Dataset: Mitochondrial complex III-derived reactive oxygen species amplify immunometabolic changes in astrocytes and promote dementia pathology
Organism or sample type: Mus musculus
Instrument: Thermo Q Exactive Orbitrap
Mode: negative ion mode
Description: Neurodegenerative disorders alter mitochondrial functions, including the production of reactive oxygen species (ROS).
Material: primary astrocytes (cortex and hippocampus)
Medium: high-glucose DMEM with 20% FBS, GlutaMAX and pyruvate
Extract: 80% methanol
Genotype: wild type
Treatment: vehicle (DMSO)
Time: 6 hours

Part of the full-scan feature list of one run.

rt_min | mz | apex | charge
0.09 | 232.975 | 3.1e5 | -
0.09 | 167.836 | 4.1e4 | -
0.20 | 136.051 | 2.9e5 | -
0.20 | 200.094 | 9.6e4 | -
0.20 | 257.115 | 3.6e4 | -
0.50 | 79.030 | 1.2e5 | -
0.52 | 103.015 | 2.8e5 | -
0.52 | 107.038 | 3.0e4 | -
0.57 | 74.025 | 1.1e5 | -
0.57 | 144.041 | 7.4e4 | -
0.59 | 84.009 | 5.2e4 | -
0.61 | 162.078 | 4.5e5 | -
0.61 | 148.063 | 4.4e5 | -
0.61 | 81.046 | 4.4e5 | -
0.61 | 201.078 | 4.3e5 | -
0.61 | 166.062 | 4.3e5 | -
0.61 | 160.051 | 4.3e5 | -
0.61 | 204.089 | 4.3e5 | -
0.61 | 139.051 | 4.3e5 | -
0.61 | 193.073 | 4.1e5 | -
0.61 | 191.094 | 4.1e5 | -
0.61 | 185.083 | 4.1e5 | -
0.61 | 215.105 | 4.1e5 | -
0.61 | 164.083 | 4.1e5 | -
0.61 | 201.089 | 4.1e5 | -
0.61 | 205.073 | 4.0e5 | -
0.61 | 165.078 | 3.9e5 | -
0.61 | 184.062 | 3.8e5 | -
0.61 | 151.062 | 3.8e5 | -
0.61 | 180.078 | 3.7e5 | -
0.61 | 154.062 | 3.7e5 | -
0.61 | 179.057 | 3.6e5 | -
0.61 | 123.067 | 3.5e5 | -
0.61 | 149.083 | 3.5e5 | -
0.61 | 214.073 | 3.5e5 | -
0.61 | 212.094 | 3.4e5 | -
0.61 | 152.046 | 3.4e5 | -
0.61 | 115.051 | 3.3e5 | -
0.61 | 140.046 | 3.3e5 | -
0.61 | 116.025 | 3.2e5 | -
0.61 | 82.030 | 3.2e5 | -
0.61 | 188.094 | 3.2e5 | -
0.61 | 203.094 | 3.1e5 | -
0.61 | 141.067 | 3.1e5 | -
0.61 | 146.036 | 3.1e5 | -
0.61 | 164.046 | 3.1e5 | -
0.61 | 158.072 | 3.0e5 | -
0.61 | 192.078 | 3.0e5 | -
0.61 | 174.067 | 3.0e5 | -
0.61 | 199.073 | 3.0e5 | -
0.61 | 151.051 | 2.9e5 | -
0.61 | 243.099 | 2.9e5 | -
0.61 | 228.089 | 2.9e5 | -
0.61 | 176.083 | 2.9e5 | -
0.61 | 230.104 | 2.8e5 | -
0.61 | 104.025 | 2.8e5 | -
0.61 | 210.078 | 2.8e5 | -
0.61 | 218.104 | 2.8e5 | -
0.61 | 173.046 | 2.8e5 | -
0.61 | 158.046 | 2.7e5 | -
0.61 | 108.020 | 2.7e5 | -
0.61 | 119.061 | 2.6e5 | -
0.61 | 111.056 | 2.6e5 | -
0.61 | 137.047 | 2.6e5 | -
0.61 | 183.067 | 2.6e5 | -
0.61 | 191.057 | 2.5e5 | -
0.61 | 188.057 | 2.4e5 | -
0.61 | 122.072 | 2.4e5 | -
0.61 | 255.100 | 2.4e5 | -
0.61 | 239.105 | 2.4e5 | -
0.61 | 168.078 | 2.3e5 | -
0.61 | 227.105 | 2.3e5 | -
0.61 | 152.083 | 2.3e5 | -
0.61 | 241.084 | 2.3e5 | -
0.61 | 119.025 | 2.3e5 | -
0.61 | 219.088 | 2.3e5 | -
0.61 | 137.072 | 2.2e5 | -
0.61 | 229.084 | 2.2e5 | -
0.61 | 156.057 | 2.2e5 | -
0.61 | 211.073 | 2.2e5 | -
0.61 | 257.115 | 2.2e5 | -
0.61 | 207.088 | 2.1e5 | -
0.61 | 94.041 | 2.1e5 | -
0.61 | 214.110 | 2.1e5 | -
0.61 | 126.067 | 2.1e5 | -
0.61 | 153.067 | 2.0e5 | -
0.61 | 117.046 | 2.0e5 | -
0.61 | 187.073 | 1.9e5 | -
0.61 | 196.062 | 1.9e5 | -
0.61 | 146.047 | 1.9e5 | -
0.61 | 223.073 | 1.8e5 | -
0.61 | 199.062 | 1.8e5 | -
0.61 | 200.057 | 1.8e5 | -
0.61 | 242.104 | 1.8e5 | -
0.61 | 252.100 | 1.8e5 | -
0.61 | 138.031 | 1.7e5 | -
0.61 | 176.057 | 1.7e5 | -
0.61 | 142.041 | 1.6e5 | -
0.61 | 266.116 | 1.6e5 | -
0.61 | 169.062 | 1.6e5 | -
